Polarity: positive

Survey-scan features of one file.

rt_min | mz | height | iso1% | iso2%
0.39 | 186.979 | 9.6e1 | - | -
0.41 | 186.972 | 1.1e2 | - | -
0.46 | 114.963 | 5.2e1 | - | -
0.51 | 186.969 | 9.7e1 | - | -
0.56 | 142.989 | 5.4e1 | - | -
0.73 | 111.009 | 3.2e2 | - | -
0.73 | 112.006 | 3.2e2 | - | -
0.73 | 146.164 | 2.8e2 | 13 | -
0.73 | 398.901 | 2.2e2 | - | -
0.73 | 184.961 | 1.8e2 | - | -
0.73 | 183.962 | 1.7e2 | - | -
0.73 | 199.939 | 1.6e2 | - | -
0.73 | 128.020 | 1.4e2 | - | -
0.73 | 224.989 | 1.3e2 | - | -
0.73 | 129.139 | 5.0e1 | - | -
0.75 | 110.004 | 9.8e2 | - | -
0.75 | 182.960 | 5.0e2 | - | -
0.75 | 214.915 | 4.8e2 | - | -
0.75 | 223.987 | 4.0e2 | - | -
0.75 | 125.985 | 3.4e2 | - | -
0.75 | 442.872 | 3.4e2 | - | -
0.75 | 328.893 | 2.9e2 | - | -
0.75 | 572.831 | 2.1e2 | - | -
0.75 | 151.036 | 1.1e2 | - | -
0.75 | 239.964 | 1.1e2 | - | -
0.75 | 114.988 | 8.8e1 | - | -
0.75 | 427.898 | 8.4e1 | - | -
0.75 | 416.874 | 7.7e1 | - | -
0.75 | 530.856 | 4.9e1 | - | -
0.76 | 131.128 | 3.2e2 | - | -
0.87 | 258.106 | 8.4e2 | - | -
0.87 | 184.072 | 5.9e2 | - | -
0.87 | 131.054 | 1.7e2 | - | -
0.87 | 106.050 | 5.7e1 | - | -
0.88 | 104.103 | 6.9e2 | - | -
0.88 | 102.054 | 1.8e2 | - | -
0.88 | 215.017 | 1.5e2 | - | -
0.88 | 304.146 | 1.2e2 | - | -
0.88 | 399.137 | 8.5e1 | - | -
0.90 | 541.111 | 1.0e2 | - | -
0.90 | 1027.269 | 8.7e1 | - | -
0.95 | 381.073 | 1.0e3 | - | -
0.95 | 263.012 | 7.1e2 | - | -
0.95 | 138.053 | 6.7e2 | - | -
0.95 | 117.069 | 3.3e2 | - | -
0.95 | 246.058 | 2.5e2 | - | -
0.95 | 476.159 | 1.3e2 | - | -
0.95 | 228.048 | 1.0e2 | - | -
0.95 | 365.100 | 5.0e1 | - | -
0.95 | 143.033 | 4.9e1 | - | -
0.97 | 358.092 | 4.8e3 | 21 | 16
0.97 | 438.051 | 8.5e2 | - | -
0.97 | 197.046 | 5.0e2 | - | -
0.97 | 571.093 | 1.4e2 | - | -
0.97 | 163.059 | 1.4e2 | - | -
0.97 | 295.100 | 1.3e2 | - | -
0.97 | 589.189 | 1.3e2 | - | -
0.97 | 457.148 | 1.0e2 | - | -
0.97 | 115.037 | 7.7e1 | - | -
0.97 | 265.090 | 7.5e1 | - | -
0.97 | 171.074 | 6.6e1 | - | -
0.97 | 145.049 | 5.8e1 | - | -
0.97 | 834.094 | 5.3e1 | - | -
0.99 | 396.050 | 5.0e2 | - | -
0.99 | 476.006 | 4.2e2 | - | -
0.99 | 585.108 | 2.8e2 | - | -
0.99 | 584.119 | 2.3e2 | - | -
0.99 | 967.249 | 1.8e2 | 39 | -
0.99 | 646.162 | 1.8e2 | - | -
0.99 | 1101.170 | 1.3e2 | - | -
0.99 | 928.021 | 1.0e2 | - | -
0.99 | 478.005 | 9.7e1 | - | -
0.99 | 933.020 | 6.9e1 | - | -
0.99 | 127.040 | 5.5e1 | - | -
0.99 | 162.077 | 5.2e1 | - | -
0.99 | 624.225 | 5.0e1 | - | -
1.00 | 196.044 | 6.4e2 | - | -
1.00 | 130.084 | 3.3e2 | 12 | -
1.00 | 724.280 | 1.7e2 | - | -
1.00 | 460.197 | 1.7e2 | - | -
1.00 | 664.111 | 1.3e2 | - | -
1.00 | 342.136 | 7.1e1 | - | -
1.00 | 822.068 | 5.9e1 | - | -
1.00 | 840.087 | 5.5e1 | - | -
1.00 | 462.004 | 4.7e1 | - | -
1.02 | 118.085 | 4.5e2 | - | -
1.02 | 836.088 | 2.5e2 | 38 | 49
1.02 | 970.972 | 8.4e1 | - | -
1.02 | 513.962 | 8.2e1 | - | -
1.02 | 134.044 | 7.7e1 | - | -
1.02 | 356.149 | 5.6e1 | - | -
1.02 | 461.996 | 5.1e1 | - | -
1.04 | 277.030 | 1.5e2 | - | -
1.04 | 968.980 | 1.0e2 | - | -
1.04 | 533.055 | 1.0e2 | - | -
1.04 | 704.022 | 9.8e1 | 37 | 68
1.04 | 247.042 | 6.6e1 | - | -
1.04 | 304.146 | 5.6e1 | - | -
1.04 | 157.014 | 4.9e1 | - | -
1.04 | 732.041 | 4.6e1 | - | -
1.04 | 303.037 | 4.5e1 | - | -
1.05 | 704.030 | 9.7e1 | - | -
1.05 | 702.015 | 8.4e1 | - | -
1.05 | 189.038 | 7.5e1 | - | -
1.05 | 701.028 | 5.1e1 | - | -
1.09 | 718.024 | 1.7e2 | 29 | 62
1.11 | 719.020 | 5.5e1 | - | -
1.12 | 393.977 | 5.8e1 | - | -
1.14 | 700.018 | 1.4e2 | 30 | -
1.14 | 336.965 | 5.6e1 | - | -
1.16 | 396.987 | 2.2e2 | - | -
1.16 | 627.993 | 1.2e2 | 32 | 73
1.16 | 231.972 | 1.2e2 | 17 | 55
1.16 | 398.985 | 1.0e2 | - | -
1.16 | 321.960 | 7.8e1 | - | -
1.16 | 624.986 | 6.2e1 | - | -
1.16 | 385.983 | 4.9e1 | - | -
1.16 | 366.974 | 4.8e1 | - | -
1.17 | 324.967 | 3.7e2 | 12 | 46
1.17 | 493.971 | 2.1e2 | - | -
1.17 | 277.969 | 1.3e2 | - | -
1.17 | 720.014 | 9.6e1 | - | -
1.17 | 157.011 | 5.7e1 | - | -
1.17 | 236.954 | 5.2e1 | - | -
1.17 | 491.969 | 4.7e1 | - | -
1.22 | 179.045 | 5.7e1 | - | -
1.28 | 140.996 | 5.4e1 | - | -
1.29 | 143.959 | 1.8e2 | - | -
1.29 | 145.954 | 7.4e1 | - | -
1.29 | 101.965 | 5.4e1 | - | -
1.33 | 118.085 | 4.0e2 | - | -
1.33 | 182.029 | 3.7e2 | - | -
1.33 | 130.085 | 3.2e2 | - | -
1.33 | 356.151 | 1.3e2 | - | -
1.33 | 704.005 | 1.1e2 | - | -
1.34 | 914.291 | 3.5e2 | 38 | -
1.34 | 660.113 | 2.2e2 | - | -
1.34 | 332.060 | 2.1e2 | - | -
1.34 | 1100.179 | 2.1e2 | - | -
1.34 | 624.229 | 1.6e2 | - | -
1.34 | 325.109 | 1.6e2 | - | -
1.34 | 589.194 | 1.6e2 | - | -
1.34 | 913.298 | 1.4e2 | - | -
1.34 | 663.128 | 1.3e2 | - | -
1.34 | 720.026 | 1.1e2 | - | -
1.34 | 457.150 | 9.7e1 | - | -
1.34 | 704.011 | 8.5e1 | - | -
1.34 | 427.138 | 6.6e1 | - | -
1.34 | 265.091 | 6.6e1 | - | -
1.34 | 1103.164 | 5.5e1 | - | -
1.34 | 649.213 | 5.0e1 | - | -
1.36 | 494.108 | 1.3e2 | - | -
1.36 | 985.222 | 7.8e1 | - | -
1.36 | 163.060 | 6.2e1 | - | -
1.36 | 734.042 | 5.9e1 | - | -
1.38 | 841.153 | 6.7e1 | - | -
1.41 | 184.986 | 5.2e1 | - | -
1.43 | 289.975 | 1.0e2 | - | -
1.46 | 150.057 | 2.6e2 | 12 | -
1.46 | 747.135 | 7.1e1 | - | -
1.46 | 104.053 | 5.0e1 | - | -
1.46 | 855.152 | 4.8e1 | - | -
1.48 | 914.288 | 1.9e2 | - | -
1.48 | 157.974 | 1.5e2 | - | -
1.48 | 133.033 | 1.1e2 | - | -
1.50 | 308.079 | 2.6e3 | - | -
1.50 | 309.090 | 6.2e2 | - | -
1.50 | 310.084 | 3.4e2 | - | -
1.50 | 233.058 | 6.4e1 | - | -
1.50 | 159.970 | 4.8e1 | - | -
1.51 | 179.047 | 2.2e2 | - | -
1.51 | 664.116 | 1.9e2 | - | -
1.51 | 487.011 | 8.0e1 | - | -
1.51 | 1052.216 | 6.9e1 | - | -
1.53 | 745.134 | 5.1e2 | 30 | 27
1.53 | 482.102 | 3.2e2 | - | -
1.53 | 665.166 | 1.4e2 | - | -
1.53 | 289.980 | 1.1e2 | - | -
1.53 | 1101.160 | 7.9e1 | 59 | -
1.53 | 1238.101 | 5.7e1 | - | -
1.53 | 123.055 | 4.9e1 | - | -
1.55 | 685.998 | 8.4e2 | 24 | 62
1.55 | 440.977 | 3.4e2 | 18 | 45
1.55 | 139.001 | 1.5e2 | - | -
1.55 | 437.972 | 1.5e2 | 45 | -
1.55 | 732.050 | 1.1e2 | - | -
1.55 | 393.981 | 1.1e2 | - | -
1.55 | 734.040 | 7.1e1 | - | -
1.55 | 291.966 | 6.4e1 | - | -
1.55 | 157.013 | 5.8e1 | - | -
1.56 | 682.990 | 3.1e2 | 44 | 28
1.56 | 129.018 | 1.9e2 | - | -
1.56 | 689.992 | 1.4e2 | - | -
1.56 | 443.987 | 1.1e2 | - | -
1.56 | 445.984 | 5.4e1 | - | -
1.58 | 465.964 | 5.9e1 | - | -
1.60 | 795.143 | 1.6e3 | 33 | 34
1.60 | 931.020 | 8.5e2 | 39 | 72
1.60 | 438.051 | 3.4e2 | - | -
1.60 | 276.000 | 1.6e2 | - | -
1.60 | 325.074 | 1.5e2 | - | -
1.60 | 396.053 | 1.2e2 | - | -
1.60 | 128.052 | 1.2e2 | - | -
1.60 | 1312.151 | 1.0e2 | - | -
1.60 | 476.006 | 9.1e1 | - | -
1.60 | 921.022 | 6.1e1 | 75 | -
1.62 | 358.093 | 3.0e3 | 20 | 15
1.62 | 196.041 | 2.2e3 | 14 | 17
1.62 | 875.099 | 5.5e2 | 36 | 35
1.62 | 928.011 | 3.5e2 | 45 | 42
1.62 | 146.062 | 2.9e2 | - | -
1.62 | 935.014 | 2.4e2 | 34 | 26
1.62 | 1368.066 | 2.0e2 | - | -
1.62 | 1370.064 | 1.4e2 | 60 | 65
1.62 | 1365.069 | 1.3e2 | 55 | 62
1.62 | 132.047 | 9.6e1 | - | -
1.62 | 633.088 | 8.5e1 | - | -
1.62 | 923.018 | 7.9e1 | 55 | -
1.62 | 1288.110 | 7.5e1 | - | -
1.62 | 851.061 | 7.4e1 | - | -
1.62 | 913.053 | 6.3e1 | - | -
1.62 | 1290.106 | 5.9e1 | - | -
1.62 | 853.060 | 5.2e1 | - | -
1.62 | 917.023 | 5.1e1 | - | -
1.62 | 926.012 | 4.6e1 | 58 | -
1.62 | 463.967 | 4.5e1 | - | -
1.63 | 467.967 | 7.5e1 | - | -
1.63 | 1423.991 | 5.2e1 | 55 | -
1.65 | 948.044 | 1.0e2 | - | -
1.65 | 950.045 | 7.7e1 | - | -
1.65 | 968.966 | 4.8e1 | - | -
1.67 | 493.972 | 6.2e2 | 23 | 59
1.67 | 497.964 | 9.1e1 | - | -
1.67 | 718.026 | 5.8e1 | - | -
1.67 | 416.014 | 4.6e1 | - | -
1.68 | 411.007 | 1.8e2 | - | -
1.68 | 732.040 | 1.2e2 | 26 | -
1.68 | 414.016 | 8.9e1 | - | -
1.68 | 178.035 | 7.5e1 | - | -
1.72 | 130.049 | 1.7e2 | - | -
1.73 | 213.963 | 2.5e2 | - | -
1.73 | 256.976 | 2.0e2 | - | -
1.73 | 228.967 | 7.1e1 | - | -
1.73 | 231.976 | 6.0e1 | - | -
1.73 | 189.039 | 4.8e1 | - | -
1.75 | 254.989 | 2.9e2 | - | -
1.75 | 215.957 | 1.3e2 | - | -
1.75 | 326.967 | 1.0e2 | - | -
1.75 | 277.030 | 7.3e1 | - | -
1.79 | 545.125 | 5.8e2 | 48 | -
1.79 | 546.123 | 3.1e2 | 48 | -
1.79 | 502.114 | 1.2e2 | - | -
1.79 | 1015.330 | 7.5e1 | - | -
1.79 | 883.274 | 6.6e1 | - | -
1.79 | 752.252 | 5.0e1 | - | -
1.80 | 487.161 | 8.0e1 | 28 | -
1.80 | 788.702 | 7.5e1 | - | -
1.80 | 649.214 | 6.9e1 | 47 | -
1.80 | 160.109 | 6.6e1 | - | -
1.80 | 811.266 | 6.6e1 | 35 | -
1.80 | 627.151 | 6.6e1 | - | -
1.80 | 163.058 | 6.5e1 | - | -
1.80 | 295.098 | 5.9e1 | - | -
1.80 | 589.191 | 5.7e1 | - | -
1.80 | 115.038 | 5.0e1 | - | -
1.80 | 133.049 | 4.5e1 | - | -
1.82 | 868.219 | 1.1e2 | 66 | -
1.82 | 869.724 | 8.5e1 | - | -
1.82 | 706.175 | 5.6e1 | - | -
1.82 | 781.255 | 5.4e1 | - | -
1.82 | 943.293 | 4.7e1 | - | -
1.84 | 332.129 | 8.6e2 | - | -
1.84 | 707.176 | 4.4e2 | 56 | -
1.84 | 145.955 | 8.7e1 | - | -
1.85 | 424.102 | 7.1e1 | - | -
1.87 | 411.064 | 8.6e1 | - | -
1.87 | 818.138 | 7.8e1 | - | -
1.87 | 1001.272 | 7.0e1 | - | -
1.89 | 482.102 | 1.0e2 | - | -
1.89 | 839.224 | 4.7e1 | - | -
1.90 | 307.075 | 6.4e2 | 30 | -
1.90 | 182.079 | 3.4e2 | 12 | -
1.90 | 613.154 | 2.8e2 | 23 | -
1.90 | 308.081 | 1.7e2 | - | -
1.90 | 484.114 | 1.2e2 | - | -
1.90 | 136.074 | 6.5e1 | - | -
1.92 | 215.978 | 4.0e2 | - | -
1.92 | 101.022 | 3.6e2 | - | -
1.92 | 171.990 | 2.9e2 | - | -
1.92 | 294.975 | 1.2e2 | - | -
1.92 | 173.986 | 1.1e2 | - | -
1.92 | 689.114 | 1.0e2 | - | -
1.92 | 254.979 | 6.2e1 | - | -
1.92 | 691.098 | 5.3e1 | - | -
1.92 | 821.147 | 5.2e1 | - | -
1.97 | 778.291 | 1.5e2 | 38 | -
1.99 | 784.281 | 1.5e2 | - | -
1.99 | 583.162 | 7.2e1 | - | -
1.99 | 425.024 | 6.7e1 | - | -
1.99 | 700.109 | 5.3e1 | - | -
2.01 | 121.062 | 6.5e2 | - | -
2.01 | 138.090 | 2.3e2 | - | -
2.01 | 122.068 | 1.1e2 | - | -
2.01 | 192.050 | 9.7e1 | - | -
2.01 | 1154.184 | 5.3e1 | - | -
2.02 | 507.986 | 4.9e2 | - | -
2.02 | 372.111 | 3.7e2 | - | -
2.02 | 210.060 | 3.6e2 | - | -
2.02 | 509.981 | 2.6e2 | 29 | -
2.02 | 160.078 | 1.4e2 | - | -
2.02 | 508.983 | 1.3e2 | - | -
2.02 | 265.981 | 9.9e1 | - | -
2.02 | 959.053 | 9.6e1 | - | -
2.02 | 428.032 | 7.0e1 | - | -
2.02 | 505.983 | 6.5e1 | - | -
2.02 | 211.060 | 5.4e1 | - | -
2.04 | 192.053 | 7.4e1 | - | -
2.07 | 132.098 | 7.2e2 | 13 | -
2.07 | 778.290 | 1.1e2 | - | -
2.07 | 152.056 | 7.1e1 | - | -
2.13 | 186.969 | 6.9e1 | - | -
2.21 | 145.954 | 1.0e2 | - | -
2.21 | 101.965 | 6.3e1 | - | -
2.23 | 140.994 | 7.7e1 | - | -
2.26 | 137.059 | 4.9e1 | - | -
2.30 | 323.061 | 5.2e1 | - | -
2.31 | 184.985 | 8.6e1 | - | -
2.33 | 538.121 | 4.7e2 | 27 | 12
2.33 | 186.969 | 7.4e1 | - | -
2.40 | 146.061 | 6.4e2 | - | -
2.40 | 667.059 | 2.4e2 | - | -
2.40 | 129.037 | 1.3e2 | - | -
2.40 | 322.209 | 1.2e2 | - | -
2.40 | 101.041 | 7.1e1 | - | -
2.40 | 177.054 | 6.2e1 | - | -
2.40 | 131.012 | 5.8e1 | - | -
2.41 | 226.068 | 5.6e2 | - | -
2.41 | 522.001 | 2.8e2 | - | -
2.41 | 386.126 | 2.2e2 | - | -
2.41 | 371.126 | 1.1e2 | - | -
2.41 | 206.065 | 7.1e1 | - | -
2.48 | 223.055 | 4.8e1 | - | -
2.48 | 385.104 | 4.5e1 | - | -
2.53 | 143.959 | 2.0e2 | - | -
2.53 | 141.958 | 6.8e1 | - | -
2.58 | 120.079 | 4.0e2 | - | -
2.58 | 240.048 | 1.4e2 | - | -
2.60 | 385.102 | 4.8e2 | - | -
2.60 | 146.059 | 3.4e2 | 13 | -
2.60 | 223.052 | 3.2e2 | - | -
2.60 | 520.979 | 2.9e2 | - | -
2.60 | 166.084 | 2.7e2 | - | -
2.60 | 399.084 | 5.1e1 | - | -
2.65 | 163.983 | 9.5e1 | - | -
2.72 | 220.115 | 4.0e2 | - | -
2.75 | 158.961 | 8.6e1 | - | -
2.79 | 471.098 | 1.9e2 | - | -
2.79 | 139.988 | 4.5e1 | - | -
2.86 | 453.052 | 1.9e2 | - | -
2.87 | 400.139 | 1.8e3 | 24 | -
2.87 | 536.017 | 9.1e2 | 26 | 55
2.87 | 188.108 | 6.1e2 | - | -
2.87 | 220.081 | 2.9e2 | 16 | -
2.87 | 294.009 | 2.2e2 | - | -
2.87 | 367.121 | 2.0e2 | - | -
2.87 | 456.062 | 1.8e2 | - | -
2.87 | 540.012 | 1.3e2 | - | -
2.89 | 192.138 | 6.6e2 | - | -
3.01 | 246.972 | 2.5e2 | - | -
3.01 | 287.998 | 2.1e2 | - | -
3.03 | 239.147 | 2.0e2 | - | -
3.06 | 298.096 | 2.2e2 | - | -
3.06 | 774.209 | 1.2e2 | - | -
3.08 | 485.113 | 1.6e3 | 24 | 19
3.08 | 117.960 | 8.9e1 | - | -
3.08 | 178.035 | 7.8e1 | - | -
3.09 | 160.079 | 1.0e2 | - | -
3.11 | 145.954 | 8.7e1 | - | -
3.13 | 392.143 | 2.1e2 | - | -
3.15 | 477.977 | 9.0e2 | - | -
3.15 | 479.973 | 5.1e2 | - | -
3.15 | 342.101 | 2.8e2 | - | -
3.15 | 180.051 | 2.7e2 | 10 | -
3.15 | 324.092 | 2.2e2 | - | -
3.15 | 162.042 | 2.0e2 | - | -
3.15 | 481.970 | 1.3e2 | - | -
3.15 | 145.049 | 4.5e1 | - | -
3.15 | 114.037 | 4.5e1 | - | -
3.21 | 100.507 | 1.8e2 | - | -
3.21 | 413.136 | 1.1e2 | - | -
3.21 | 139.987 | 4.8e1 | - | -
3.23 | 188.069 | 4.1e2 | - | -
3.23 | 191.033 | 5.2e1 | - | -
3.25 | 100.011 | 5.1e1 | - | -
3.28 | 445.060 | 7.2e1 | - | -
3.30 | 140.990 | 6.2e1 | - | -
3.32 | 115.964 | 1.9e2 | - | -
3.32 | 138.979 | 5.7e1 | - | -
3.33 | 609.281 | 5.2e1 | - | -
3.37 | 987.225 | 2.4e3 | 43 | -
